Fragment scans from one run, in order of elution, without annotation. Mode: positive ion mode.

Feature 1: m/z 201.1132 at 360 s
81.032 ... 4; 99.046 ... 34; 100.048 ... 4; 100.075 ... 2; 107.086 ... 4; 117.950 ... 2; 127.040 ... 100; 127.079 ... 2; 128.043 ... 4; 128.952 ... 7; 133.028 ... 3; 139.004 ... 2; 146.049 ... 2; 158.962 ... 7; 165.008 ... 2; 183.106 ... 18; 184.108 ... 4

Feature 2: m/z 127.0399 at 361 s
75.028 ... 11; 81.033 ... 24; 84.961 ... 100; 88.024 ... 14; 97.990 ... 18; 99.025 ... 15; 99.047 ... 19; 100.991 ... 6; 101.032 ... 14; 103.056 ... 4; 110.023 ... 12; 115.029 ... 14; 117.961 ... 9; 118.969 ... 8; 125.035 ... 10; 127.039 ... 41

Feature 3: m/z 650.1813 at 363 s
133.087 ... 73; 262.848 ... 19; 264.124 ... 22; 264.920 ... 25; 284.980 ... 23; 356.901 ... 25; 374.692 ... 31; 375.018 ... 21; 390.219 ... 25; 487.126 ... 19; 500.089 ... 27; 510.056 ... 21; 527.292 ... 20; 542.148 ... 21; 554.038 ... 20; 565.154 ... 26; 589.552 ... 24; 612.108 ... 21; 620.300 ... 20; 646.351 ... 28; 646.803 ... 33; 650.177 ... 100

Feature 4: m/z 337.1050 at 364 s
111.035 ... 15; 124.038 ... 16; 136.040 ... 16; 138.058 ... 18; 149.017 ... 14; 153.089 ... 16; 161.999 ... 15; 171.023 ... 14; 172.121 ... 16; 173.031 ... 19; 201.043 ... 15; 204.138 ... 15; 231.114 ... 22; 236.052 ... 16; 239.139 ... 15; 247.962 ... 19; 271.115 ... 15; 295.146 ... 14; 299.375 ... 16; 306.992 ... 18; 309.107 ... 21; 337.106 ... 100

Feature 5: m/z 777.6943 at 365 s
146.093 ... 5; 197.058 ... 6; 259.956 ... 8; 261.115 ... 6; 309.947 ... 8; 322.963 ... 6; 323.965 ... 42; 350.974 ... 27; 448.857 ... 6; 450.883 ... 5; 478.860 ... 6; 576.779 ... 10; 591.749 ... 7; 604.789 ... 22; 633.762 ... 12; 693.993 ... 19; 718.657 ... 8; 731.688 ... 100; 732.712 ... 10; 736.037 ... 13; 760.668 ... 15; 777.696 ... 55

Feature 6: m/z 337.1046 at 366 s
131.001 ... 13; 170.012 ... 7; 171.100 ... 6; 173.096 ... 7; 193.000 ... 10; 193.075 ... 7; 209.014 ... 6; 209.088 ... 10; 211.973 ... 6; 229.123 ... 8; 231.029 ... 8; 234.050 ... 11; 246.925 ... 9; 249.985 ... 8; 259.869 ... 6; 265.012 ... 9; 289.090 ... 7; 295.196 ... 6; 300.142 ... 8; 307.107 ... 6; 327.907 ... 7; 337.105 ... 100

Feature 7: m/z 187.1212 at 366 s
107.054 ... 10; 109.064 ... 13; 111.044 ... 8; 112.929 ... 9; 118.998 ... 11; 124.120 ... 17; 127.085 ... 17; 134.971 ... 8; 141.000 ... 9; 144.070 ... 9; 144.997 ... 19; 145.104 ... 20; 145.931 ... 10; 153.022 ... 8; 155.106 ... 9; 161.011 ... 12; 163.122 ... 31; 164.913 ... 16; 165.072 ... 13; 181.121 ... 14; 183.956 ... 9; 187.122 ... 100

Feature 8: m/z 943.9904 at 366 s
173.090 ... 14; 232.887 ... 14; 233.075 ... 14; 235.023 ... 15; 237.118 ... 13; 240.163 ... 13; 247.970 ... 14; 301.148 ... 15; 375.199 ... 18; 384.983 ... 17; 433.929 ... 15; 476.916 ... 14; 492.919 ... 15; 540.108 ... 15; 582.973 ... 14; 634.376 ... 13; 716.494 ... 18; 737.448 ... 16; 785.885 ... 14; 894.265 ... 15; 937.762 ... 16; 943.995 ... 100

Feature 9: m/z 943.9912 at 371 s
109.031 ... 15; 171.102 ... 13; 442.832 ... 15; 445.928 ... 17; 503.057 ... 10; 504.018 ... 11; 508.345 ... 13; 532.015 ... 12; 586.016 ... 10; 638.981 ... 11; 663.196 ... 14; 699.665 ... 11; 714.659 ... 11; 717.424 ... 15; 737.568 ... 19; 763.520 ... 15; 776.479 ... 12; 814.827 ... 13; 849.860 ... 12; 861.314 ... 15; 867.467 ... 12; 943.988 ... 100

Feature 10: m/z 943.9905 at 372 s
109.066 ... 16; 151.084 ... 20; 192.956 ... 16; 217.054 ... 23; 235.128 ... 19; 322.854 ... 16; 323.881 ... 17; 386.002 ... 16; 397.910 ... 18; 448.886 ... 22; 477.129 ... 18; 482.940 ... 16; 511.371 ... 21; 555.736 ... 20; 570.985 ... 20; 629.399 ... 22; 812.786 ... 20; 891.062 ... 25; 926.440 ... 16; 937.765 ... 18; 941.837 ... 18; 943.985 ... 100

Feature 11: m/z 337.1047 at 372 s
100.083 ... 16; 139.005 ... 13; 141.018 ... 14; 148.004 ... 12; 169.045 ... 11; 179.071 ... 11; 183.003 ... 11; 185.031 ... 13; 191.033 ... 11; 211.864 ... 11; 237.015 ... 12; 250.955 ... 13; 253.924 ... 19; 272.989 ... 11; 277.190 ... 15; 281.194 ... 12; 292.028 ... 13; 304.128 ... 11; 309.010 ... 11; 319.105 ... 13; 335.223 ... 13; 337.103 ... 100

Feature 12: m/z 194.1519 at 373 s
107.960 ... 16; 108.960 ... 10; 109.027 ... 11; 116.003 ... 12; 121.959 ... 15; 131.000 ... 12; 135.045 ... 23; 136.050 ... 13; 138.066 ... 16; 141.978 ... 12; 145.019 ... 11; 149.010 ... 12; 151.047 ... 12; 152.951 ... 13; 153.953 ... 28; 163.047 ... 16; 169.085 ... 15; 170.015 ... 11; 175.038 ... 14; 177.011 ... 11; 189.001 ... 12; 194.152 ... 100

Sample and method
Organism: Mus musculus
MS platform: maXis 4G
Preparation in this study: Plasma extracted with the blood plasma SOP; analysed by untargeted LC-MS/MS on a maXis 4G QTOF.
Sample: group: germ-free mouse
Dataset: Nobel twin study blood plasma
Repository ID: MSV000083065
